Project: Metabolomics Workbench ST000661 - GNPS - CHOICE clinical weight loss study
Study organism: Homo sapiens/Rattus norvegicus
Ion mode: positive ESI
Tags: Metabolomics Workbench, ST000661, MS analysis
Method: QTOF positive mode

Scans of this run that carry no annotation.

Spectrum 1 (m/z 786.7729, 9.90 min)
786.7689 | 100
184.0732 | 89
264.2708 | 28
502.4933 | 14
530.5413 | 12
601.5170 | 9
506.5442 | 4
506.5220 | 4
601.5425 | 3
125.0001 | 3
439.3924 | 3

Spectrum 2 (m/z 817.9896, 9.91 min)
519.4426 | 100
521.4570 | 72
601.5187 | 68
520.4453 | 62
600.5082 | 57
547.4767 | 27
573.4897 | 27
801.6997 | 20
545.4565 | 20
800.6806 | 20
575.5004 | 19
599.5050 | 13
522.4663 | 11
603.5363 | 7
517.4221 | 7
783.6904 | 6
602.5192 | 6
548.4677 | 5
518.4326 | 5
546.4617 | 5
263.2345 | 5
572.4822 | 5
550.4958 | 5
815.1166 | 5
604.5412 | 4
576.5159 | 4
184.0734 | 4
495.4375 | 4

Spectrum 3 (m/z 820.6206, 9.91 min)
603.5278 | 100
521.4518 | 96
522.4615 | 92
523.4637 | 82
520.4460 | 71
602.5237 | 70
575.4979 | 33
803.7053 | 29
519.4415 | 28
547.4670 | 27
549.4803 | 26
548.4770 | 25
574.4930 | 25
546.4603 | 21
577.5114 | 20
601.5193 | 17
576.5084 | 17
573.4871 | 7
545.4548 | 6
818.1280 | 5
785.6946 | 5
605.5429 | 4
263.2373 | 4
551.4978 | 3
264.2401 | 3
524.4743 | 3
550.4922 | 3
604.5401 | 3

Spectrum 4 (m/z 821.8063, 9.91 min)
522.4567 | 100
523.4645 | 91
604.5305 | 83
521.4504 | 82
603.5277 | 73
524.4670 | 64
520.4448 | 44
576.5005 | 34
602.5239 | 33
548.4701 | 32
804.7110 | 27
575.4956 | 26
549.4788 | 23
547.4650 | 22
550.4840 | 18
577.5100 | 16
574.4914 | 14
578.5150 | 14
519.4410 | 12
546.4603 | 11
786.6941 | 5
819.1292 | 5
264.2429 | 4
601.5193 | 4
263.2385 | 4
551.4957 | 4
606.5412 | 3
265.2471 | 3

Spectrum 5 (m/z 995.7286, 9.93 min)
195.0361 | 100
650.5176 | 13
648.5136 | 12
647.4967 | 6
674.5400 | 6
654.5437 | 6
652.5367 | 5
673.5146 | 5
978.8377 | 5
978.7628 | 4
698.5158 | 4
116.9681 | 4
650.5375 | 4
168.9828 | 3
604.5438 | 3
337.2715 | 3
849.6884 | 3
649.5255 | 2
602.5356 | 2

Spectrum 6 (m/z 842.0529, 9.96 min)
509.4574 | 100
561.4852 | 68
547.4705 | 66
507.4400 | 54
575.5005 | 47
533.4574 | 37
589.5115 | 20
603.5359 | 19
263.2481 | 17
521.4490 | 15
519.4362 | 14
535.4703 | 13
265.2735 | 11
505.4930 | 10
493.4206 | 10
522.5233 | 9
184.0744 | 9
823.6835 | 9
601.5161 | 8
599.5071 | 8
149.1332 | 8
262.2526 | 7
225.2253 | 7
123.1195 | 6
197.1862 | 6
601.4958 | 6
520.4509 | 6
600.5270 | 5

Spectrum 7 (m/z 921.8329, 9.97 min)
600.5075 | 100
599.5043 | 65
624.5082 | 62
904.7491 | 48
623.5040 | 32
337.2746 | 14
287.2375 | 8
338.2782 | 8
203.1796 | 6
269.2269 | 6
886.7363 | 6
918.8514 | 5
288.2405 | 5
602.5225 | 4
263.2373 | 3
270.2305 | 3
601.5187 | 3
622.4932 | 2
204.1829 | 2
626.5219 | 2

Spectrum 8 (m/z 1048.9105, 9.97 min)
1048.9143 | 100
195.0365 | 19
630.6198 | 16
264.2693 | 7
648.6328 | 5
602.5861 | 2
632.6363 | 2
196.0404 | 2
116.9688 | 2
618.6253 | 2
620.6074 | 1
384.3807 | 1
1045.5732 | 1
252.2679 | 1

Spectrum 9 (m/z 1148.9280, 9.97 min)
1148.9241 | 100
579.5366 | 54
720.5557 | 34
1048.9061 | 10
630.6259 | 4
264.2675 | 3
618.6117 | 2
579.5803 | 2
630.6008 | 2
720.6036 | 2
648.6184 | 2
570.3982 | 1
632.6316 | 1

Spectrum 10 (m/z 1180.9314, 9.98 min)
1180.9259 | 100
752.5617 | 35
361.2731 | 10
611.5380 | 9
392.2917 | 9
570.3901 | 2
484.2828 | 2
364.2625 | 1
429.3691 | 1
165.0907 | 1

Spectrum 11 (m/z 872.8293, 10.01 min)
575.4959 | 100
574.4921 | 86
855.7365 | 71
601.5109 | 56
600.5076 | 44
573.4851 | 39
599.4988 | 36
577.5106 | 26
576.5063 | 24
598.4906 | 20
603.5253 | 14
572.4778 | 13
602.5215 | 11
837.7255 | 9
597.4863 | 6
869.9891 | 5
571.4719 | 5
627.5256 | 3
263.2370 | 3
548.4744 | 3
549.4814 | 3
854.7363 | 3
264.2408 | 3
261.2216 | 2
626.5219 | 2
338.2768 | 2
337.2732 | 2
262.2252 | 2

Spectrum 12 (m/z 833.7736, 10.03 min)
536.4752 | 100
535.4719 | 63
562.4894 | 60
574.4917 | 55
602.5214 | 48
534.4617 | 43
576.5064 | 32
560.4761 | 27
588.5082 | 26
548.4761 | 24
561.4905 | 23
533.4557 | 23
573.4883 | 23
816.7166 | 22
601.5214 | 20
575.5035 | 14
559.4739 | 14
587.5051 | 12
547.4712 | 11
616.5435 | 8
564.5075 | 6
590.5239 | 6
538.4952 | 6
520.4448 | 5
546.4618 | 5
798.7026 | 5
263.2368 | 5
537.4900 | 3

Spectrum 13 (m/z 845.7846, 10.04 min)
548.4754 | 100
524.4755 | 93
600.5067 | 84
828.7135 | 72
572.4759 | 59
523.4727 | 58
576.5071 | 50
547.4730 | 47
599.5017 | 35
575.5017 | 23
578.5235 | 22
571.4723 | 22
546.4607 | 21
550.4939 | 16
574.4911 | 14
604.5391 | 13
545.4578 | 11
577.5206 | 11
602.5188 | 11
549.4889 | 10
287.2365 | 9
313.2749 | 8
628.5438 | 7
285.2433 | 7
601.5220 | 7
203.1798 | 7
573.4888 | 6
810.7007 | 6

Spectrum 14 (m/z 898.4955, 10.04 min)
600.5080 | 100
599.5043 | 47
880.7487 | 29
601.5116 | 22
881.7520 | 11
602.5221 | 7
598.4910 | 6
263.2372 | 3
597.4875 | 3
862.7367 | 3
337.2744 | 2

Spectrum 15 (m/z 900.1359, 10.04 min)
601.5103 | 100
602.5133 | 85
882.7540 | 66
600.5065 | 63
599.5010 | 21
603.5258 | 8
604.5278 | 7
864.7428 | 6
598.4914 | 4
896.9265 | 4
264.2404 | 3
263.2357 | 3
881.7502 | 3
338.2767 | 2

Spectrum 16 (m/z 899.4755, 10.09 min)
601.5115 | 100
600.5068 | 54
881.7509 | 47
602.5200 | 36
599.5012 | 29
882.7607 | 24
603.5264 | 18
577.5143 | 12
598.4954 | 11
576.5052 | 10
575.5037 | 5
863.7419 | 5
597.4858 | 4
578.5236 | 4
604.5451 | 4
338.2799 | 4
880.7529 | 3
549.4765 | 3
548.4797 | 3
264.2403 | 3
897.8010 | 3
654.5526 | 3
624.5107 | 3
626.5247 | 3
605.5461 | 3
263.2385 | 2
339.2892 | 2
526.4687 | 2

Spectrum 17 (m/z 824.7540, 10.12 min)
824.7534 | 100
578.5134 | 19
550.4849 | 17
525.4788 | 14
526.4816 | 13
549.4781 | 12
551.4905 | 11
579.5157 | 11
577.5112 | 10
524.4711 | 8
527.4847 | 7
523.4645 | 5
576.5128 | 5
548.4827 | 5
607.5469 | 4
522.4537 | 3
606.5410 | 2
521.4489 | 2
552.5006 | 2
605.5411 | 2
522.4771 | 1
807.7265 | 1
553.5138 | 1
822.1298 | 1
576.7003 | 1
581.5240 | 1
265.2451 | 1
547.4850 | 1

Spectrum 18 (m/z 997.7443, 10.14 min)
195.0354 | 100
997.7509 | 76
650.5211 | 39
649.5214 | 23
700.5526 | 20
601.5183 | 16
651.5362 | 11
980.7805 | 10
654.5384 | 10
116.9699 | 8
549.4936 | 8
134.9708 | 7
168.9886 | 7
697.5260 | 7
632.5750 | 6
600.5012 | 6
575.5144 | 6
339.2927 | 5
652.5599 | 3
650.5512 | 3
934.8120 | 3
169.1032 | 2
652.5267 | 2
649.5520 | 2
631.5678 | 2

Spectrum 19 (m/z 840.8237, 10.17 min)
840.8165 | 100
262.2518 | 21
612.6117 | 9
584.5851 | 6
655.5519 | 4
558.5496 | 4
264.2687 | 3
556.5392 | 2
655.5786 | 1
829.7042 | 1
392.4033 | 1
598.4736 | 1
527.4763 | 1
838.0281 | 1
838.1016 | 1
280.2632 | 1
612.5834 | 1
558.4077 | 1
519.4515 | 1

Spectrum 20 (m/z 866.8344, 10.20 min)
866.8337 | 100
262.2531 | 16
612.6043 | 14
584.5797 | 5
586.5893 | 4
264.2686 | 4
855.7457 | 3
610.5958 | 2
599.4997 | 2
864.0863 | 2
601.5219 | 1
392.4094 | 1
525.4557 | 1
543.4432 | 1

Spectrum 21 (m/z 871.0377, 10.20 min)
573.4872 | 100
523.4742 | 94
599.5059 | 69
853.7309 | 35
597.4893 | 31
575.5060 | 30
625.5175 | 21
571.4785 | 18
601.5220 | 14
549.4880 | 13
551.5062 | 11
597.5165 | 10
603.5297 | 9
313.2719 | 8
295.2459 | 7
576.5126 | 7
855.7527 | 7
597.5981 | 7
285.2431 | 6
547.4756 | 6
313.2531 | 6
311.2587 | 5
571.4538 | 4
263.2372 | 4
613.4767 | 3
573.5454 | 3
523.5167 | 3
868.0258 | 3

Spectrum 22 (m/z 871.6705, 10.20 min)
575.5036 | 100
599.5038 | 71
855.7547 | 40
573.4810 | 21
523.4749 | 20
854.7266 | 20
524.4805 | 18
626.5290 | 17
574.4869 | 17
598.4929 | 14
573.5004 | 12
576.5042 | 12
853.7192 | 11
601.5038 | 10
600.5041 | 9
854.7664 | 8
855.7847 | 8
263.2386 | 7
577.5176 | 6
550.4932 | 6
625.5227 | 5
601.5256 | 3
574.5145 | 3
295.2502 | 3
261.2166 | 3
277.2162 | 2
597.4999 | 2
575.5447 | 2

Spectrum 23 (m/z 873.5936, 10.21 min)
576.5081 | 100
575.5046 | 73
600.5082 | 72
599.5043 | 44
856.7498 | 42
574.4926 | 13
602.5229 | 11
573.4891 | 8
601.5189 | 6
578.5228 | 6
855.7476 | 6
838.7363 | 5
263.2373 | 4
577.5208 | 4
871.0005 | 2
313.2747 | 2

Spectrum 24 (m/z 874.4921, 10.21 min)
576.5082 | 100
600.5086 | 66
575.5030 | 52
577.5114 | 50
601.5125 | 38
857.7514 | 25
599.5043 | 25
856.7482 | 20
574.4920 | 14
602.5231 | 8
578.5222 | 5
603.5300 | 4
573.4896 | 4
263.2365 | 3
838.7408 | 3
264.2411 | 2

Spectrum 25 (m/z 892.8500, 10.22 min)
892.8499 | 100
612.6098 | 22
262.2534 | 22
890.0227 | 1
264.2669 | 1
610.5878 | 1
392.3932 | 1

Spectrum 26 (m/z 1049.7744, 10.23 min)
195.0361 | 100
1049.7729 | 57
575.5032 | 48
649.5222 | 22
601.5223 | 17
625.5189 | 15
116.9690 | 9
295.2415 | 3
168.9921 | 3
313.2734 | 3
623.5151 | 2
337.2773 | 2
577.5272 | 2
201.1667 | 2

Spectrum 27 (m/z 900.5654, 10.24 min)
602.5233 | 100
601.5168 | 67
600.5084 | 62
603.5274 | 43
883.7691 | 28
599.5046 | 25
882.7657 | 21
604.5398 | 4
263.2371 | 3
865.7554 | 3
864.7569 | 2
264.2401 | 2

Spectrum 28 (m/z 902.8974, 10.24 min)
603.5245 | 100
604.5302 | 88
602.5178 | 85
885.7740 | 71
605.5325 | 57
601.5117 | 48
600.5085 | 19
884.7708 | 5
867.7592 | 5
899.9349 | 4
599.5054 | 4
606.5439 | 4
264.2404 | 3
265.2459 | 3
263.2368 | 2
607.5461 | 2

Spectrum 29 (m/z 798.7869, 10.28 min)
525.4797 | 100
524.4764 | 98
553.5100 | 59
552.5079 | 45
523.4725 | 31
496.4452 | 15
497.4480 | 14
581.5431 | 13
551.5031 | 11
580.5422 | 9
495.4451 | 5
523.8075 | 2

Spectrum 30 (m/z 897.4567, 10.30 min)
599.5032 | 100
600.5085 | 34
880.7520 | 24
601.5192 | 21
879.7415 | 19
577.5157 | 16
565.5159 | 11
551.5066 | 11
625.5206 | 11
563.4857 | 10
575.5056 | 8
623.5013 | 8
881.7608 | 7
603.5373 | 6
602.5238 | 5
861.7265 | 4
562.5085 | 4
561.4955 | 4
263.2386 | 4
588.5150 | 4
576.5126 | 4
598.4877 | 3
287.2389 | 3
564.5062 | 3
588.4962 | 3
552.5173 | 3
881.7874 | 3
597.5048 | 3

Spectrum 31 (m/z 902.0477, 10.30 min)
602.5184 | 100
884.7707 | 91
603.5268 | 86
604.5311 | 80
601.5121 | 73
579.5248 | 45
578.5199 | 37
600.5058 | 35
580.5289 | 31
627.5264 | 22
628.5309 | 21
577.5119 | 18
605.5423 | 10
626.5237 | 10
599.5018 | 9
866.7613 | 9
606.5448 | 8
576.5068 | 7
898.9323 | 6
340.2926 | 5
288.2405 | 4
339.2881 | 4
551.4930 | 4
314.2766 | 4
552.5023 | 4
341.2971 | 3
553.5095 | 3
883.7665 | 3

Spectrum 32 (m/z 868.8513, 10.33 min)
868.8512 | 100
612.6101 | 22
262.2543 | 21
575.5020 | 10
551.5020 | 8
549.4865 | 7
603.5336 | 6
577.5149 | 5
264.2697 | 4
547.4716 | 2
239.2372 | 2
586.5940 | 1
392.3872 | 1
263.2366 | 1
866.0868 | 1
313.2753 | 1
614.6252 | 1
576.5259 | 1
265.2534 | 1
584.5753 | 1
630.6295 | 1

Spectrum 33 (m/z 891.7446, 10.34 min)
891.7512 | 100
589.5135 | 10
599.5071 | 10
575.5061 | 7
576.5076 | 5
551.5072 | 3
578.5297 | 3
587.5085 | 3
59.0647 | 3
621.4752 | 3
612.6049 | 2
618.5198 | 2
262.2505 | 2
888.9094 | 2
609.5380 | 2
874.7635 | 2
611.5125 | 2
60.0845 | 2
552.5052 | 2
856.7546 | 1
601.5173 | 1
615.6391 | 1
577.5300 | 1
873.6937 | 1
831.7584 | 1
601.5377 | 1
587.5350 | 1
575.5408 | 1

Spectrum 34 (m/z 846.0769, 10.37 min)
548.4783 | 100
600.5211 | 51
547.4855 | 44
828.7299 | 27
599.5164 | 26
263.2307 | 23
574.4832 | 22
551.5113 | 22
599.5003 | 17
548.5115 | 16
600.4930 | 11
545.4548 | 11
537.4885 | 11
602.5297 | 6
589.5123 | 6

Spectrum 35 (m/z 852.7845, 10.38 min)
852.7885 | 100
578.5139 | 42
579.5212 | 26
577.5120 | 22
554.5117 | 21
552.5038 | 15
553.5059 | 14
555.5210 | 11
576.5027 | 11
580.5375 | 4
550.4739 | 3
606.5434 | 3
575.4979 | 3
551.4905 | 2
605.5364 | 2
581.5457 | 2
577.6819 | 2
835.7566 | 1
264.2387 | 1
580.5817 | 1
579.4887 | 1
577.5494 | 1
550.4971 | 1
240.2426 | 1
109.1014 | 1
138.1572 | 1

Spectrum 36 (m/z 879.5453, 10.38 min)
601.5171 | 100
577.5162 | 98
575.5016 | 96
603.5304 | 22
265.2523 | 14
263.2379 | 12
857.7548 | 10
239.2374 | 9
597.4796 | 9
623.5027 | 9
874.7796 | 9
573.4858 | 8
313.2732 | 8
339.2865 | 8
599.4991 | 7
247.2405 | 6
578.5197 | 6
580.5203 | 6
579.5281 | 6
319.2628 | 6
605.5345 | 5
245.2266 | 5
527.4851 | 5
581.5366 | 4
839.7421 | 4
337.2741 | 4
604.5290 | 4
576.5114 | 4

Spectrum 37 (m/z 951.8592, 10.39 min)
934.7970 | 100
652.5385 | 76
602.5229 | 75
654.5550 | 68
601.5214 | 39
651.5342 | 36
653.5500 | 29
630.5549 | 19
604.5401 | 18
629.5530 | 13
603.5391 | 11
678.5541 | 11
576.5073 | 10
650.5267 | 9
575.5048 | 8
315.2689 | 8
916.7880 | 7
628.5364 | 6
339.2925 | 5
627.5381 | 5
626.5278 | 5
624.5114 | 4
948.7797 | 4
337.2764 | 4
316.2705 | 4
822.6725 | 3
623.5068 | 3
677.5522 | 3

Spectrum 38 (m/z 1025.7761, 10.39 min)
195.0358 | 100
955.7760 | 45
1025.7909 | 40
116.9702 | 13
168.9819 | 13
965.7621 | 9
965.7885 | 9
601.5070 | 7

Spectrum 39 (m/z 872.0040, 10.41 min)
574.4922 | 100
573.4866 | 43
600.5037 | 41
599.5045 | 40
615.5042 | 31
854.7366 | 31
589.5029 | 26
601.5136 | 25
577.5181 | 18
869.0209 | 13
614.6149 | 11
575.5037 | 11
572.4702 | 10
277.2209 | 9
598.4904 | 9
591.5261 | 9
853.7576 | 9
591.5409 | 8
576.5110 | 8
613.6169 | 7
589.5369 | 7
857.7472 | 7
853.8062 | 7
262.2532 | 6
600.5325 | 5
598.4679 | 5
550.4986 | 5
549.4731 | 5

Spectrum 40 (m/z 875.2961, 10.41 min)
601.5209 | 100
575.5053 | 91
577.5203 | 81
857.7601 | 11
603.5360 | 6
263.2377 | 4
573.4880 | 3
265.2539 | 2

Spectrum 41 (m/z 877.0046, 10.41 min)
577.5133 | 100
603.5277 | 96
602.5245 | 81
576.5084 | 79
579.5265 | 76
578.5235 | 73
575.5041 | 27
859.7688 | 23
601.5205 | 23
605.5424 | 6
874.0046 | 5
604.5385 | 5
841.7587 | 4
263.2377 | 3
264.2406 | 3
265.2512 | 3
574.4921 | 2

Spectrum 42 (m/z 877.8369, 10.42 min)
578.5182 | 100
577.5126 | 94
603.5276 | 92
604.5304 | 74
579.5264 | 73
580.5297 | 53
576.5084 | 49
602.5234 | 45
860.7698 | 22
575.5031 | 14
601.5192 | 9
606.5479 | 4
605.5403 | 4
842.7632 | 3
875.0071 | 3
264.2404 | 3
265.2480 | 3

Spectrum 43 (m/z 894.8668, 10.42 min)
894.8653 | 100
612.6089 | 17
262.2531 | 16
264.2690 | 7
614.6231 | 7
392.3918 | 2
578.5219 | 1
577.5124 | 1
603.5229 | 1
579.5189 | 1

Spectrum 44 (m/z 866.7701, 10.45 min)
563.5030 | 100
565.5165 | 74
589.5203 | 72
603.5332 | 68
575.5026 | 66
577.5144 | 47
592.5287 | 32
566.5115 | 31
591.5244 | 27
579.5213 | 19
606.5427 | 18
567.5186 | 18
578.5169 | 18
593.5371 | 17
564.5076 | 14
605.5450 | 14
568.5256 | 13
561.4885 | 11
569.5303 | 11
617.5570 | 10
265.2516 | 9
604.5536 | 8
581.5385 | 7
607.5452 | 6
580.5309 | 6
339.2928 | 6
263.2394 | 5
594.5301 | 5

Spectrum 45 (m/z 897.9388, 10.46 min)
600.5076 | 100
599.5023 | 51
880.7482 | 41
602.5217 | 7
598.4926 | 5
601.5196 | 5
576.5038 | 4
883.7815 | 4
575.5039 | 3
597.4882 | 3
263.2342 | 3
624.5083 | 2

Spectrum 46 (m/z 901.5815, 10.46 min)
601.5201 | 100
603.5358 | 91
602.5236 | 79
604.5394 | 71
884.7805 | 36
599.5051 | 33
600.5090 | 32
883.7784 | 12
628.5400 | 11
627.5367 | 10
577.5211 | 5
866.7699 | 5
578.5238 | 5
263.2378 | 5
339.2900 | 4
898.9452 | 3
605.5502 | 3
265.2533 | 3
606.5550 | 3
551.5052 | 3
552.5082 | 3
576.5074 | 2

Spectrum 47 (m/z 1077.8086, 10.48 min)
195.0354 | 100
1077.8049 | 72
116.9683 | 8
905.7419 | 2

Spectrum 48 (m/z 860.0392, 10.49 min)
577.5197 | 100
551.5035 | 59
562.5316 | 27
603.5366 | 19
578.5399 | 17
549.4908 | 15
605.5488 | 14
239.2374 | 13
265.2531 | 11
588.5436 | 10
561.5255 | 10
313.2746 | 9
600.5100 | 7
579.5284 | 7
578.8986 | 7
842.7759 | 6
602.5198 | 6
841.7657 | 5
247.2419 | 5
574.4949 | 4
587.5444 | 4
339.2886 | 4
576.5068 | 4
575.7021 | 4
579.1108 | 3
601.5068 | 3
135.1176 | 3
552.5119 | 3

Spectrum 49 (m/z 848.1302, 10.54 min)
550.4930 | 100
548.4773 | 88
602.5241 | 83
574.4913 | 70
549.4874 | 67
576.5082 | 53
547.4770 | 42
601.5205 | 26
575.5200 | 24
573.4842 | 12
575.4966 | 9
830.7079 | 9
263.2374 | 9
573.5115 | 8
830.7411 | 8
578.5019 | 5
577.5235 | 5
603.5223 | 4
577.5641 | 4
573.5337 | 4
563.4003 | 4
123.1175 | 3
109.1054 | 3
135.1101 | 3
95.0868 | 2

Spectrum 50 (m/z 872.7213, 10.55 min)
575.5043 | 100
599.5060 | 55
855.7460 | 31
573.4914 | 15
601.5202 | 13
837.7336 | 5
263.2372 | 3
264.2666 | 3
615.6221 | 3
577.5230 | 3
265.2737 | 3

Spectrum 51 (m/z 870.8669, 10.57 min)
870.8652 | 100
264.2690 | 19
614.6229 | 17
573.4912 | 13
599.5037 | 9
853.7343 | 5
392.3929 | 2
575.5032 | 1
601.5238 | 1
547.4680 | 1
571.4680 | 1
597.4871 | 1
523.5123 | 1
853.7805 | 1
589.4777 | 1
586.5903 | 1
685.6282 | 1
625.5222 | 1
575.5285 | 1
247.2460 | 1
549.5166 | 1
